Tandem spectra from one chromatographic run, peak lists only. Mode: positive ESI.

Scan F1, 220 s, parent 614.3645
289.1283;100
351.2058;59
411.1356;58
534.3540;48
614.3649;37
351.1693;36
486.3280;33
185.0759;24
184.0708;22
186.0840;21
552.3645;21
452.3031;16
535.3528;15
86.0659;15
412.1410;14
570.3046;14
612.3530;13
612.3105;13

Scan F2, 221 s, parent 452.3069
452.3070;100
110.0431;39
406.3001;38
156.0539;37
407.3023;10
408.3124;5
122.0700;5
157.0594;4
112.0596;4
111.0498;3
95.0301;3
83.0542;2
434.2935;2
388.2869;2
409.3193;2
213.1266;1
391.2869;1
83.0298;1

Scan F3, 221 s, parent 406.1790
151.0521;100
213.1282;46
137.0345;23
152.0563;10
214.1325;7
189.0709;5
203.0881;4
188.0619;3

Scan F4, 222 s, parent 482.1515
178.0764;100
150.0788;60
368.1522;46
95.0303;34
194.0725;19
410.1640;17
190.0780;16
179.0797;14
420.1491;13
369.1534;12
274.0922;11
136.0615;11
350.1391;10
438.1611;10
261.0597;9
176.0594;9
329.0793;8
423.1372;7

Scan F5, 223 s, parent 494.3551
391.2894;100
441.2941;75
459.3043;71
450.3650;67
477.3195;58
423.2823;55
281.1394;44
299.1512;43
392.2919;35
405.2719;33
113.0428;31
460.3095;22
442.2975;22
336.1131;21
95.0303;20
297.1349;19
133.0766;17
424.2877;17

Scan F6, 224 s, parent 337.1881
337.1876;100
261.0874;16
219.0737;12
259.0850;9
233.0896;8
271.0745;8
144.0190;6
107.0580;6
272.0780;6
81.0390;6
289.0869;5
159.0566;5
163.0512;5
235.1309;5
128.0236;5
105.0417;5
93.0401;5
173.1120;5

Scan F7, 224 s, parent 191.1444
130.0393;100
131.0428;11
103.0244;11
105.0416;10
95.0182;4
115.0299;4
135.0188;4
147.0928;3
173.0714;3
79.0223;3

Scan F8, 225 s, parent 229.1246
127.0060;100
229.1241;37
105.0410;34
119.0570;12
117.0429;9
93.0404;9
99.9911;8
184.0926;8
209.0398;8
128.0360;8
185.0795;8
167.0406;8
121.0736;7
171.0595;7
79.0218;7
170.0358;7
128.0069;6
129.0430;6

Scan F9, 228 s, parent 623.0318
623.0317;100
540.0042;77
477.9862;27
558.0156;22
393.9624;16
475.9894;16
455.9821;14
413.9703;12
415.9651;11
331.9439;10
541.0087;8
457.9778;5
351.9478;5
353.9468;4
478.9830;4
333.9410;4

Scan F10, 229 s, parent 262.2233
127.0064;100
214.1982;54
186.0856;27
262.2211;19
105.0416;11
88.0441;10
118.0378;9
143.0043;9
95.0555;9
230.0799;8
215.1998;8
129.0010;8
145.0772;8
185.0790;7
128.0083;7
91.0244;7
199.1265;6
125.9995;6

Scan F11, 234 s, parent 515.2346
84.0491;100
471.2375;68
515.2366;64
143.1300;61
152.0829;59
412.1678;58
397.1442;35
398.1508;24
456.2104;24
472.2483;23
277.1252;23
513.2733;20
384.1742;19
211.1631;19
394.1569;18
194.1109;18
370.1580;18
380.1441;16

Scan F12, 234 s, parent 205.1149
160.0528;100
132.0540;17
115.0271;13
161.0567;13
117.0303;10
159.0460;7
105.0414;6
142.0407;6
119.0583;5
143.0488;5
91.0242;4
79.0218;3
185.0275;3
147.0924;3
133.0371;3
152.9991;3

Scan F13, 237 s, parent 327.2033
203.0880;100
327.2037;27
171.0598;15
121.0749;14
105.0413;14
313.0588;13
93.0396;12
147.0925;12
229.1061;12
119.0583;11
215.0869;11
145.0768;11
275.1835;11
161.0720;11
314.0666;10
267.1620;10
133.0751;9
79.0222;9

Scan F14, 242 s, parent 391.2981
319.2522;100
337.2634;54
107.0563;39
160.0527;37
81.0379;36
183.1539;29
121.0745;28
125.0679;27
95.0555;27
93.0394;27
109.0721;25
161.1110;24
139.0886;23
105.0396;20
149.1099;20
131.0617;19
97.0716;19
193.1413;19

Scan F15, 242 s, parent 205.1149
160.0530;100
132.0556;20
115.0267;14
117.0315;7
142.0410;7
159.0451;6
105.0416;5
91.0235;4
119.0588;4
133.0370;4
161.0559;3

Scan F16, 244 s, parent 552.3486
465.2776;100
493.2733;32
466.2820;27
449.2817;22
552.3491;20
184.0532;13
467.2883;10
494.2777;10
450.2861;7
293.1599;4
104.0776;3
550.3087;3

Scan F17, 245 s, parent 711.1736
213.0212;100
425.1167;23
115.0116;16
214.0246;10
426.1206;7
147.0200;6
84.9970;5

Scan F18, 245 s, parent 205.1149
160.0532;100
115.0268;14
132.0553;13
142.0413;8
161.0571;8
117.0306;6
133.0408;4
159.0470;4
105.0409;3
143.0471;3

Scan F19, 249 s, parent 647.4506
335.2094;100
336.2125;20
317.1978;17
318.2012;4

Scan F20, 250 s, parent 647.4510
335.2097;100
336.2128;22
317.1975;18
353.2216;11
277.2022;9
295.2128;5
265.2026;5
337.2207;4
354.2218;3
387.1981;3
318.2003;3

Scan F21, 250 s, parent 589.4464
353.2205;100
258.1171;25
277.2039;21
354.2238;17
171.0408;6
263.1479;5
259.1910;5
259.1186;5
295.2145;5
369.1850;4
587.3366;4
335.2123;3
179.1221;3
261.1322;3
296.2191;3

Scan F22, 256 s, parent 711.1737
147.0201;100
243.0498;20
148.0236;10
425.1173;7
213.0209;6
96.9989;5
119.0218;3

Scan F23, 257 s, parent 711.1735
147.0200;100
243.0492;15
148.0235;11
425.1177;6
367.2365;6
213.0212;5
96.9992;4
427.2965;3

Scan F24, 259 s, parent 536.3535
449.2825;100
450.2864;25
433.2870;18
536.3530;16
477.2779;10
459.2676;7
434.2909;5
184.0532;5
451.2888;4

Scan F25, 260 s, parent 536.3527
449.2820;100
184.0529;28
450.2856;27
536.3505;19
433.2862;17
459.2665;12
477.2781;7
104.0777;7
434.2902;5
451.2889;5
447.2690;3

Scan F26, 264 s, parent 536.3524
447.2668;100
449.2816;56
184.0529;44
448.2692;23
475.2629;21
431.2715;18
104.0781;15
389.2129;13
450.2851;12
536.3491;10
433.2832;9
355.2374;8
451.2941;7
534.3359;6
371.2024;6
459.2676;5
432.2722;4
185.0575;4

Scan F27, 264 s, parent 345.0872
330.0631;100
345.0883;65
329.0532;38
301.0606;28
312.0529;17
331.0657;11
98.9543;11
300.0525;9
302.0669;8
337.2122;7
147.0911;6
315.0449;6
93.0390;6
136.9996;6
135.0923;5
287.0427;5
105.0408;5
131.0585;5

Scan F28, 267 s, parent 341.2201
263.1646;100
295.1932;83
341.2194;54
307.1590;48
183.0962;42
155.0626;41
237.1480;40
209.1130;37
261.1487;37
207.0990;32
222.1246;31
339.1842;30
235.1306;30
281.1397;27
330.0601;26
185.1124;26
181.0805;25
221.1165;25

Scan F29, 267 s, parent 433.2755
137.0209;100
295.1559;42
313.1685;36
249.1487;32
261.1481;27
263.1653;21
251.1646;20
325.1686;19
307.1568;15
141.0454;13
153.0675;13
339.1847;10
155.0613;8
279.1610;8
267.1585;7
193.0813;7
295.1926;7
415.2630;7

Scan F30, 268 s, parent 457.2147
457.2145;100
397.1908;33
367.1790;29
398.1945;9
368.1829;7
399.1966;1
369.1855;1

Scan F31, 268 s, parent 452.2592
295.1927;100
263.1650;99
307.1578;97
295.1571;82
313.1679;77
339.1855;74
261.1497;69
325.1694;57
249.1482;50
251.1641;44
279.1614;36
367.1799;35
397.1915;34
141.0450;31
308.1609;26
296.1962;24
357.1964;23
264.1683;22

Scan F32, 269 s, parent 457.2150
457.2149;100
367.1795;74
397.1911;67
368.1826;18
398.1954;17
455.3286;8
369.1844;4
399.1972;3
236.1340;3
261.1499;2
415.2035;2

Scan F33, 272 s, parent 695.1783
213.0218;100
147.0200;57
409.1211;55
115.0114;19
243.0501;18
410.1262;16
335.2096;14
214.0240;14
437.1901;13
131.0231;11
84.9961;10
438.1875;7
96.9982;7
383.2338;7
221.0773;5
148.0224;5
383.1852;4
186.0838;3

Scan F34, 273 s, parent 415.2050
119.0585;100
135.0552;18
120.0621;12
107.0569;11
91.0239;4

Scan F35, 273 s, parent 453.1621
453.1632;100
236.1339;22
184.0516;11
105.0417;8
140.0463;8
119.0588;8
451.2832;7
295.1942;7
307.1566;6
132.0759;6
95.0546;6
127.0077;5
371.2023;5
145.0757;5
171.0932;5
351.2350;4
98.9560;4
253.1817;4

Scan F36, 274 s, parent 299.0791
299.0793;100
284.0549;38
283.0470;15
285.0580;5
256.0582;4
255.0505;3
181.0296;2
166.0042;2
138.0065;2
267.0507;2
255.1956;1
229.0333;1

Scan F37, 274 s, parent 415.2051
119.0584;100
135.0555;22
107.0568;15
120.0619;11
413.2776;5
91.0223;5
409.1461;5
391.1364;4
412.2673;3
133.0392;3

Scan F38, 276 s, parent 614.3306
311.2469;100
530.2859;32
188.0723;27
312.2502;22
512.2728;14
152.0482;11
531.2890;10
122.0336;10
140.0456;9
220.0199;8
294.0607;7
206.0845;6
180.0566;6
337.2631;6
170.0600;5
513.2781;4
276.0500;4
560.2996;4

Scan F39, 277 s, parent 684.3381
337.2635;100
166.0277;72
214.0536;71
196.0410;41
338.2681;27
335.2097;21
600.2930;20
232.0661;18
369.1859;15
373.1697;14
215.0559;11
375.2053;9
369.1567;8
353.2183;8
167.0311;8
150.0309;8
351.1793;7
120.0174;6

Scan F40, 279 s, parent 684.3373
166.0279;100
214.0531;64
337.2638;62
196.0413;44
232.0651;20
338.2671;14
600.2922;14
120.0177;12
167.0309;10
150.0313;10
168.0433;8
215.0566;8
184.0403;7
122.0334;5
197.0442;5
601.2966;5
630.3019;4
152.0470;4

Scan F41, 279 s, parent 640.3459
337.2638;100
338.2672;24
220.0197;11
188.0717;5
268.0439;4
339.2698;3

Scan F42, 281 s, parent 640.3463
337.2637;100
338.2673;24
220.0196;14
188.0715;7
556.3013;5
286.0552;3

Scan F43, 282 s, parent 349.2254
349.2254;100
331.2136;21
190.1387;4
332.2155;3
149.1079;2
95.0580;2
333.1668;2
121.0748;1
308.2422;1
131.0617;1
94.0412;1
329.0950;1
83.0520;1
210.9477;1
334.1661;1
151.0864;1
173.1113;1
91.0251;1

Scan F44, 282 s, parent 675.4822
349.2253;100
367.2373;82
333.1938;26
350.2286;23
473.1948;14
368.2409;10
331.1776;7
331.2124;7
335.2089;6
337.2647;5
334.1949;4
329.0916;3
455.1808;3

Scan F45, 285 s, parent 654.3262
337.2636;100
202.0522;94
220.0642;92
338.2671;24
654.3260;15
556.3024;11
184.0399;11
538.2900;9
203.0561;9
221.0675;8
238.0757;8
140.0461;8
127.0362;7
220.0193;7
122.0332;7
166.0277;6
473.1931;6
294.0609;5

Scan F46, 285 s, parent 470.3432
236.1331;100
470.3422;68
452.3321;14
237.1365;11
144.0781;6
225.1109;5
381.2534;5
405.1534;4
453.3375;4

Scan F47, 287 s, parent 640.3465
337.2638;100
556.3018;36
188.0719;29
338.2664;24
333.1941;23
538.2906;18
557.3034;10
140.0467;10
220.0202;10
186.0563;9
122.0332;8
294.0609;8
152.0474;6
170.0597;6
206.0837;5
539.2944;4
586.3129;4
204.0680;4

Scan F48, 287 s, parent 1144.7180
595.3700;100
726.4677;55
613.3815;54
496.2990;35
908.5759;33
596.3741;33
520.3362;24
184.0529;23
795.4889;23
284.2096;23
727.4707;22
514.3121;21
532.3316;18
813.5004;18
413.2572;18
909.5801;17
614.3837;17
542.3207;15

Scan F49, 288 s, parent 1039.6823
184.0532;100
520.3376;58
521.3409;16
1039.6816;11
185.0559;6
522.3436;3

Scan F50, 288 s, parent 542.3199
146.9580;100
337.2637;69
483.2443;58
542.3199;23
184.0531;22
338.2669;16
484.2484;15
86.0652;9
359.2460;7
104.0777;4
240.0844;3
164.9706;3

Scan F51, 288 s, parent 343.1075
313.0598;100
343.1082;89
328.0838;84
310.0721;35
327.0765;20
314.0630;16
298.0717;13
329.0870;13
299.0782;10
285.0634;8
311.0760;8
309.0654;7
297.0641;4

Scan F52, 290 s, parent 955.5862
478.2888;100
337.2641;79
479.2921;26
460.2776;25
338.2673;18
461.2810;6
306.2679;5
480.2941;4
417.2341;4
216.0453;4
263.2233;4

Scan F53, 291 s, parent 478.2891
337.2636;100
338.2667;29
306.2684;22
95.0550;8
81.0383;6
154.9898;5
307.2702;4
121.0743;4
135.0913;4
263.2242;4
339.2695;4
93.0388;4
98.9548;4
123.0911;4
109.0745;4
172.9975;3

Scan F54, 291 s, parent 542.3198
483.2448;100
104.0783;36
484.2484;26
146.9581;19
542.3203;16
337.2642;12
184.0534;5
86.0655;5
485.2516;4
502.3269;3

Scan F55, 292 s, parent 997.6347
520.3379;100
521.3414;27
184.0534;18
104.0782;10
522.3448;6
502.3280;5

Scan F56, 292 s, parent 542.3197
483.2448;100
104.0783;38
484.2484;24
146.9580;20
542.3203;14
337.2642;12
184.0532;8
86.0652;6
485.2507;4
338.2673;3

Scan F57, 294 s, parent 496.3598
236.1330;100
496.3600;80
407.2701;27
478.3489;18
237.1366;13
408.2730;7
144.0775;5
391.2748;5
313.2621;5
494.3422;5
479.3521;4

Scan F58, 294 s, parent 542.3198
483.2440;100
104.0781;34
484.2472;27
146.9580;22
542.3199;16
337.2645;14
184.0533;7
485.2500;5
86.0651;4
338.2675;3

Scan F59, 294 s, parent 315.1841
187.0918;100
271.1908;16
213.1093;15
199.0933;15
315.1847;13
171.0585;13
188.0944;12
175.0921;11
131.0600;10
149.0718;9
227.1258;9
147.0564;8
173.0748;7
157.0419;7
215.1248;6
253.1797;6
145.0413;6
107.0579;6

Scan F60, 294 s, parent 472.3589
236.1330;100
472.3587;32
237.1367;11
454.3481;9
144.0776;4

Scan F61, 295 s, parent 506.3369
419.2705;100
420.2745;25
184.0528;19
506.3419;17
403.2752;15
337.2641;11
104.0783;5
72.0473;4
421.2764;4
404.2787;4

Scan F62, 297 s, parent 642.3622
339.2796;100
558.3174;34
188.0718;33
340.2827;22
152.0473;16
540.3059;16
559.3207;11
140.0461;9
122.0334;9
206.0840;8
220.0197;8
294.0606;7
606.3403;6
541.3095;5
170.0597;5
588.3293;5
189.0746;3

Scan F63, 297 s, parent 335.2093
335.2064;100
317.1665;100
153.0660;17
318.1721;16
205.1010;12
333.1941;10
110.9478;9
271.1917;7
154.0693;5
105.0414;5
95.0568;5
133.0757;4
173.1102;4
147.0917;4
128.9593;4
145.0779;4
253.1836;4
146.9752;4

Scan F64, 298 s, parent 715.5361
395.2691;100
341.1960;62
396.2730;38
369.2529;24
337.2661;23
417.2562;15
342.2013;13
347.2091;11
335.2063;9
339.1853;8
339.2776;8
367.2351;8
340.1843;8
338.2669;7
370.2558;7
315.1841;6
713.3924;5
418.2638;5

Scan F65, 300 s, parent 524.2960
339.2794;100
340.2831;24
154.9874;17
352.2755;12
172.9997;11
98.9548;10
184.0533;10
88.0084;8
265.2386;7
135.0915;4
95.0553;4
106.0214;3
121.0740;3
247.2270;3
109.0734;3

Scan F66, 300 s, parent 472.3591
236.1330;100
472.3589;71
454.3477;16
237.1364;11
455.3499;6
144.0782;4

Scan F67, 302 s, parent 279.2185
95.0556;100
81.0378;79
107.0567;26
109.0725;25
67.0196;24
131.0594;22
93.0394;22
79.0224;20
145.0770;19
121.0747;18
135.0922;17
149.1082;16
159.0943;14
173.1101;14
184.0546;12
105.0410;11
91.0251;10
119.0575;9

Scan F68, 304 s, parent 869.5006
337.2637;100
263.2226;57
154.9874;45
338.2673;23
245.2108;19
417.2336;14
172.9995;13
264.2261;12
98.9548;6
246.2141;4
418.2378;4

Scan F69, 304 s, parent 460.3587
236.1330;100
460.3581;63
442.3476;15
237.1366;13
144.0778;6
443.3496;4

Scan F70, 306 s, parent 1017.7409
522.3535;100
520.3583;69
523.3566;24
521.3616;21
184.0531;12
433.2872;11
498.3756;8
104.0783;6
504.3420;4
417.2917;4
524.3594;3

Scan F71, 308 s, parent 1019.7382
520.3585;100
521.3619;31
522.3555;23
433.2872;22
417.2911;7
523.3572;6
434.2918;5
184.0529;3

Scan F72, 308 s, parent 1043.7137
522.3529;100
520.3571;49
544.3344;26
523.3582;25
184.0528;23
104.0780;18
521.3613;11
1043.7092;11
498.3773;10
433.2888;10
485.2613;9
499.3762;6
545.3376;6
504.3419;5
546.3730;4
622.6169;4
524.3627;4
337.2665;3

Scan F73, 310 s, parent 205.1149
160.0530;100
132.0555;16
115.0266;11
117.0296;8
161.0551;7
142.0401;6
105.0404;5
133.0381;5
159.0459;4

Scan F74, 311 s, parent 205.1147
160.0527;100
132.0557;18
115.0262;15
161.0565;10
142.0409;8
117.0297;7
105.0417;4
159.0459;4
133.0366;3

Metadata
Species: Amanita porphyria
Instrument: impact HD
Setting: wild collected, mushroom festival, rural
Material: mushroom fruiting body tissue
Extract: methanol
Project: Mount Pisgah Mushrooms 2019 Samples
